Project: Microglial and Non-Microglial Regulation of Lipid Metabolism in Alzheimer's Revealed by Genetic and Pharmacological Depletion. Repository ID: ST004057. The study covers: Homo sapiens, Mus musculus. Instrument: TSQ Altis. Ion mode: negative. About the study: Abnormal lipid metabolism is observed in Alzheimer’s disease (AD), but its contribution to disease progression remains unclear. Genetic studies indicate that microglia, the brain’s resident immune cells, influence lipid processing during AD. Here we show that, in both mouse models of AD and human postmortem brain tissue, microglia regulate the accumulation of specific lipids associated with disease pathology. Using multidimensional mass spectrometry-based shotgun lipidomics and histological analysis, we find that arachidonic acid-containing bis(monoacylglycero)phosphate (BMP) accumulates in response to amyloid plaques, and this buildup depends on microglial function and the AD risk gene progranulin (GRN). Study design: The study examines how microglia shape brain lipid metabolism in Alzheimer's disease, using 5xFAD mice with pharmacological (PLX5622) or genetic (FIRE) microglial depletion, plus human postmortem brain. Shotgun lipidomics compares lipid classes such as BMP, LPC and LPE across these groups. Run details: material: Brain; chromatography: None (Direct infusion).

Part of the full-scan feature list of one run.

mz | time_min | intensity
832.4 | 0.51 | 9.7e4
760.4 | 0.51 | 9.5e4
643.0 | 0.51 | 9.4e4
898.6 | 0.51 | 8.0e4
667.7 | 0.51 | 7.7e4
645.3 | 0.51 | 7.4e4
611.0 | 0.51 | 7.0e4
712.0 | 0.51 | 6.9e4
879.8 | 0.51 | 5.4e4
907.5 | 0.51 | 5.1e4
873.4 | 0.51 | 5.0e4
943.5 | 0.51 | 4.7e4
783.5 | 0.52 | 8.8e4
641.3 | 0.52 | 6.7e4
785.6 | 0.52 | 5.9e4
918.4 | 0.52 | 5.9e4
715.6 | 0.52 | 5.8e4
968.1 | 0.52 | 5.7e4
927.9 | 0.52 | 5.5e4
931.3 | 0.52 | 5.1e4
663.1 | 0.52 | 5.1e4
896.7 | 0.52 | 5.0e4
935.1 | 0.52 | 4.9e4
951.3 | 0.52 | 4.0e4
978.8 | 0.52 | 3.8e4
977.5 | 0.52 | 3.6e4
743.4 | 0.53 | 1.1e5
620.7 | 0.53 | 9.0e4
819.5 | 0.53 | 9.0e4
784.3 | 0.53 | 8.9e4
651.0 | 0.53 | 6.9e4
616.3 | 0.53 | 6.8e4
799.9 | 0.53 | 4.2e4
942.0 | 0.53 | 3.8e4
878.5 | 0.55 | 1.0e5
850.5 | 0.55 | 9.0e4
694.7 | 0.55 | 7.6e4
705.4 | 0.55 | 7.0e4
740.3 | 0.55 | 6.4e4
615.6 | 0.55 | 6.1e4
926.5 | 0.55 | 5.7e4
648.2 | 0.55 | 5.5e4
625.6 | 0.55 | 5.5e4
656.8 | 0.55 | 5.2e4
606.3 | 0.55 | 4.8e4
895.7 | 0.55 | 4.5e4
959.6 | 0.55 | 4.1e4
992.5 | 0.55 | 3.7e4
619.8 | 0.56 | 9.4e4
655.0 | 0.56 | 7.5e4
721.5 | 0.56 | 7.2e4
623.4 | 0.56 | 7.1e4
930.0 | 0.56 | 6.3e4
692.9 | 0.56 | 6.1e4
856.2 | 0.56 | 6.0e4
635.4 | 0.56 | 6.0e4
901.4 | 0.56 | 5.7e4
603.1 | 0.56 | 5.4e4
731.7 | 0.56 | 5.1e4
946.5 | 0.56 | 4.8e4
903.7 | 0.56 | 4.8e4
983.9 | 0.56 | 4.7e4
999.5 | 0.56 | 4.6e4
628.1 | 0.57 | 6.2e4
844.0 | 0.57 | 6.0e4
937.6 | 0.57 | 5.8e4
897.6 | 0.57 | 5.7e4
908.5 | 0.57 | 5.3e4
824.0 | 0.57 | 5.3e4
947.5 | 0.57 | 4.9e4
967.4 | 0.57 | 4.8e4
911.9 | 0.57 | 4.7e4
859.2 | 0.57 | 4.1e4
773.8 | 0.59 | 1.2e5
813.4 | 0.59 | 1.1e5
718.5 | 0.59 | 9.1e4
759.5 | 0.59 | 8.5e4
864.8 | 0.59 | 8.0e4
629.3 | 0.59 | 7.1e4
986.6 | 0.59 | 6.5e4
671.0 | 0.59 | 6.4e4
610.5 | 0.59 | 5.9e4
801.7 | 0.59 | 5.1e4
994.4 | 0.59 | 4.9e4
651.8 | 0.59 | 4.7e4
966.2 | 0.59 | 4.7e4
950.1 | 0.59 | 2.7e4
786.3 | 0.60 | 1.1e5
861.5 | 0.60 | 7.9e4
611.7 | 0.60 | 7.0e4
978.3 | 0.60 | 6.5e4
922.9 | 0.60 | 6.3e4
805.3 | 0.60 | 6.1e4
863.1 | 0.60 | 5.7e4
632.2 | 0.60 | 5.6e4
871.2 | 0.60 | 5.4e4
905.4 | 0.60 | 5.4e4
621.1 | 0.60 | 5.1e4
985.9 | 0.60 | 2.2e4
714.1 | 0.61 | 8.8e4
696.4 | 0.61 | 7.0e4
674.7 | 0.61 | 6.8e4
703.0 | 0.61 | 6.1e4
611.3 | 0.61 | 6.1e4
825.6 | 0.61 | 6.0e4
799.1 | 0.61 | 5.8e4
981.5 | 0.61 | 5.5e4
907.1 | 0.61 | 5.5e4
932.5 | 0.61 | 5.3e4
692.0 | 0.61 | 4.1e4
602.8 | 0.63 | 8.4e4
855.7 | 0.63 | 6.5e4
906.3 | 0.63 | 5.5e4
925.2 | 0.63 | 5.2e4
664.3 | 0.63 | 5.0e4
960.4 | 0.63 | 4.6e4
957.9 | 0.63 | 4.2e4
946.1 | 0.63 | 3.7e4
881.3 | 0.64 | 9.4e4
725.4 | 0.64 | 8.3e4
752.8 | 0.64 | 8.3e4
696.0 | 0.64 | 7.5e4
869.4 | 0.64 | 7.4e4
861.9 | 0.64 | 7.1e4
634.6 | 0.64 | 6.6e4
871.9 | 0.64 | 6.5e4
741.6 | 0.64 | 6.5e4
803.2 | 0.64 | 6.4e4
646.2 | 0.64 | 6.4e4
964.4 | 0.64 | 6.2e4
848.0 | 0.64 | 5.9e4
618.2 | 0.64 | 4.2e4
965.7 | 0.64 | 3.9e4
875.6 | 0.64 | 3.8e4
638.9 | 0.65 | 7.2e4
882.0 | 0.65 | 6.3e4
706.7 | 0.65 | 5.0e4
668.2 | 0.65 | 4.7e4
897.2 | 0.65 | 4.6e4
755.0 | 0.67 | 1.1e5
642.1 | 0.67 | 7.5e4
714.7 | 0.67 | 7.2e4
815.1 | 0.67 | 6.5e4
917.5 | 0.67 | 6.2e4
608.3 | 0.67 | 6.0e4
882.5 | 0.68 | 1.1e5
737.8 | 0.68 | 9.0e4
693.9 | 0.68 | 7.6e4
643.5 | 0.68 | 7.3e4
614.3 | 0.68 | 6.0e4
758.1 | 0.68 | 5.8e4
713.2 | 0.68 | 5.6e4
639.3 | 0.68 | 5.4e4
858.1 | 0.68 | 5.2e4
935.6 | 0.68 | 5.2e4
916.3 | 0.68 | 5.1e4
641.8 | 0.68 | 4.8e4
959.2 | 0.68 | 4.3e4
974.0 | 0.68 | 3.9e4
760.7 | 0.69 | 9.5e4
734.8 | 0.69 | 7.2e4
697.0 | 0.69 | 6.4e4
874.7 | 0.69 | 5.5e4
876.2 | 0.69 | 5.5e4
852.9 | 0.69 | 5.2e4
972.5 | 0.69 | 5.1e4
627.7 | 0.69 | 5.0e4
620.2 | 0.71 | 5.0e4
641.4 | 0.71 | 4.9e4
617.7 | 0.71 | 4.9e4
992.9 | 0.71 | 4.2e4
616.7 | 0.72 | 6.6e4
941.1 | 0.72 | 5.4e4
988.4 | 0.72 | 4.9e4
613.6 | 0.72 | 4.7e4
974.7 | 0.72 | 4.4e4
990.0 | 0.72 | 2.6e4
845.8 | 0.73 | 7.9e4
681.9 | 0.73 | 6.3e4
944.0 | 0.73 | 4.7e4
900.9 | 0.73 | 4.2e4
611.9 | 0.73 | 3.6e4
818.8 | 0.75 | 1.1e5
784.2 | 0.75 | 7.9e4
660.4 | 0.75 | 6.9e4
737.3 | 0.75 | 6.5e4
745.8 | 0.75 | 5.6e4
831.2 | 0.75 | 4.9e4
966.0 | 0.75 | 3.8e4
758.6 | 0.76 | 9.1e4
658.5 | 0.76 | 9.0e4
633.1 | 0.76 | 7.3e4
604.0 | 0.76 | 7.2e4
926.8 | 0.76 | 6.8e4
958.4 | 0.76 | 5.5e4
681.1 | 0.76 | 4.7e4
957.4 | 0.76 | 4.4e4
932.7 | 0.76 | 4.4e4
964.9 | 0.76 | 3.5e4
743.1 | 0.78 | 8.7e4
636.4 | 0.78 | 6.4e4
610.7 | 0.78 | 5.2e4
625.6 | 0.78 | 4.9e4
921.3 | 0.78 | 4.7e4
915.2 | 0.78 | 4.5e4
996.4 | 0.78 | 3.4e4
676.4 | 0.79 | 7.4e4
987.0 | 0.79 | 7.0e4
952.5 | 0.79 | 6.5e4
897.6 | 0.79 | 5.1e4
799.7 | 0.79 | 5.0e4
960.7 | 0.79 | 4.7e4
626.5 | 0.80 | 7.8e4
697.9 | 0.80 | 7.4e4
876.6 | 0.80 | 6.9e4
883.2 | 0.80 | 5.9e4
940.6 | 0.80 | 5.5e4
895.7 | 0.80 | 5.4e4
868.0 | 0.80 | 5.2e4
894.1 | 0.80 | 4.9e4
787.7 | 0.80 | 4.8e4
738.4 | 0.82 | 1.3e5
804.4 | 0.82 | 1.1e5
683.8 | 0.82 | 8.7e4
908.6 | 0.82 | 7.1e4
736.0 | 0.82 | 6.9e4
931.4 | 0.82 | 5.6e4
904.6 | 0.82 | 5.6e4
901.5 | 0.82 | 5.2e4
867.2 | 0.82 | 5.1e4
958.8 | 0.82 | 4.8e4
995.3 | 0.82 | 4.0e4
994.2 | 0.82 | 3.6e4
857.1 | 0.83 | 8.6e4
856.0 | 0.83 | 6.5e4
655.5 | 0.83 | 5.4e4
758.0 | 0.83 | 5.3e4
622.4 | 0.83 | 4.8e4
713.3 | 0.83 | 4.8e4
667.4 | 0.83 | 4.5e4
933.3 | 0.83 | 4.1e4
669.4 | 0.84 | 6.8e4
820.1 | 0.84 | 6.2e4
819.2 | 0.84 | 5.9e4
654.4 | 0.84 | 5.7e4
879.2 | 0.84 | 5.7e4
938.2 | 0.84 | 5.4e4
967.8 | 0.84 | 5.1e4
942.1 | 0.84 | 4.5e4
978.3 | 0.84 | 4.2e4
822.0 | 0.86 | 9.5e4
602.5 | 0.86 | 9.5e4
676.1 | 0.86 | 8.8e4
631.8 | 0.86 | 8.1e4
658.2 | 0.86 | 7.7e4
981.8 | 0.86 | 3.2e4
805.6 | 0.87 | 6.9e4
859.5 | 0.87 | 6.3e4
803.4 | 0.87 | 6.1e4
843.8 | 0.87 | 4.9e4
677.7 | 0.87 | 4.5e4
742.1 | 0.88 | 1.0e5
760.3 | 0.88 | 8.8e4
670.6 | 0.88 | 6.5e4
876.3 | 0.88 | 6.3e4
634.4 | 0.88 | 6.2e4
656.8 | 0.88 | 5.8e4
619.9 | 0.88 | 5.0e4
961.1 | 0.88 | 4.5e4
730.9 | 0.90 | 9.7e4
901.9 | 0.90 | 4.7e4
917.1 | 0.90 | 3.8e4
789.3 | 0.91 | 1.1e5
757.0 | 0.91 | 7.0e4
963.7 | 0.91 | 4.3e4
990.8 | 0.91 | 3.8e4
921.7 | 0.92 | 6.8e4
661.6 | 0.92 | 6.7e4
860.3 | 0.92 | 4.9e4
950.7 | 0.92 | 3.7e4
615.5 | 0.92 | 3.5e4
931.3 | 0.94 | 5.8e4
918.0 | 0.94 | 4.3e4
965.1 | 0.94 | 4.2e4
639.8 | 0.95 | 7.4e4
642.3 | 0.95 | 6.2e4
